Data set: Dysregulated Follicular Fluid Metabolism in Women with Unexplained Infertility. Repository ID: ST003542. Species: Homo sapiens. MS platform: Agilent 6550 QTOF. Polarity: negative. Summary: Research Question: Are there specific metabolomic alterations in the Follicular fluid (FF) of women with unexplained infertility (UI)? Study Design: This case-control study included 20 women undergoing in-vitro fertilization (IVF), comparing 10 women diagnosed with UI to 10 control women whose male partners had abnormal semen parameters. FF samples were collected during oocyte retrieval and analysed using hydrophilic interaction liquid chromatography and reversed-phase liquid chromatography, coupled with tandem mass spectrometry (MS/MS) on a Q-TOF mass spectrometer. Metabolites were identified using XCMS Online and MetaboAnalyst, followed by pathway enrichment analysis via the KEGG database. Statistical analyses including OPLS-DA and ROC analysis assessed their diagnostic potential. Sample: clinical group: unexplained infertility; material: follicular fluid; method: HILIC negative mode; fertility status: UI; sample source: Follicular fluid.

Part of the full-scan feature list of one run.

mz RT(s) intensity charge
827.0352 301 2.0e3 1
903.0367 301 2.0e3 1
955.0363 301 2.0e3 -
863.0283 301 1.9e3 -
785.0257 301 1.8e3 -
907.0319 301 1.8e3 1
747.0233 301 1.8e3 1
345.2023 303 9.5e3 -
488.9568 303 4.5e3 -
380.9742 303 2.4e3 -
899.0387 303 2.0e3 1
817.0312 303 2.0e3 1
827.0267 303 1.9e3 1
885.0338 303 1.9e3 1
721.0198 303 1.9e3 1
841.0300 303 1.9e3 1
767.0262 303 1.9e3 -
763.0275 303 1.8e3 -
787.0251 303 1.8e3 -
129.0531 304 7.2e3 -
947.0374 304 2.2e3 -
797.0278 304 2.1e3 1
849.0301 304 2.1e3 1
813.0284 304 1.9e3 -
781.0291 304 1.9e3 -
875.0376 304 1.8e3 1
791.0266 304 1.8e3 -
508.0431 304 1.8e3 -
588.9505 307 3.4e3 -
951.0386 307 2.2e3 -
733.0237 307 2.0e3 1
809.0286 307 2.0e3 1
855.0331 307 2.0e3 -
943.0430 307 1.9e3 -
795.0296 307 1.9e3 -
464.3090 309 4.0e3 -
803.0260 309 2.1e3 -
871.0381 309 1.9e3 -
773.0244 309 1.9e3 -
508.0490 309 1.8e3 -
833.0318 311 2.0e3 -
945.0377 311 1.9e3 -
801.0236 311 1.9e3 1
769.0270 311 1.8e3 -
751.0250 311 1.7e3 1
524.2721 313 3.8e3 -
347.2181 316 1.2e4 -
478.2879 316 9.5e3 -
500.2724 316 7.7e3 -
438.9617 316 3.1e3 -
757.0252 316 1.9e3 -
452.2731 319 1.5e4 1
476.2723 319 1.1e4 -
831.0325 319 2.1e3 -
201.7985 323 4.6e3 -
164.8330 323 4.3e3 -
723.0223 323 1.7e3 -
885.5431 325 1.4e5 1
857.5107 325 9.9e3 1
579.3833 325 7.9e3 -
645.4429 325 3.6e3 1
883.5261 325 3.4e3 -
671.4582 325 3.4e3 1
909.5408 325 2.6e3 1
577.3625 325 1.8e3 -
265.0527 328 2.6e4 -
861.5415 328 2.6e4 1
111.0062 328 1.0e4 -
833.5104 328 9.0e3 1
551.3525 328 7.7e3 -
485.2181 328 5.5e3 1
835.5242 328 5.1e3 1
859.5220 328 4.9e3 1
659.4582 328 4.5e3 1
169.0110 328 3.4e3 -
485.1083 328 3.1e3 -
685.4746 328 2.9e3 1
397.1667 328 2.7e3 -
309.1141 328 2.7e3 -
187.0943 330 4.1e3 -
489.2366 339 2.1e3 -
452.9169 340 3.9e3 -
238.9277 340 3.5e3 -
374.9012 340 2.7e3 -
520.9038 340 2.6e3 -
588.8901 340 2.1e3 -
442.8878 340 1.8e3 -
112.9831 341 2.3e4 1
316.9434 341 9.9e3 1
384.9301 341 6.7e3 -
180.9698 341 5.6e3 -
104.9514 341 2.0e3 -
102.9544 342 6.2e3 -
306.9146 342 4.1e3 -
448.3014 350 4.4e3 1
164.0688 352 6.4e3 -
193.0502 352 1.9e3 -
175.0403 353 5.0e4 1
202.0506 353 2.5e3 -
257.0659 353 2.2e3 -
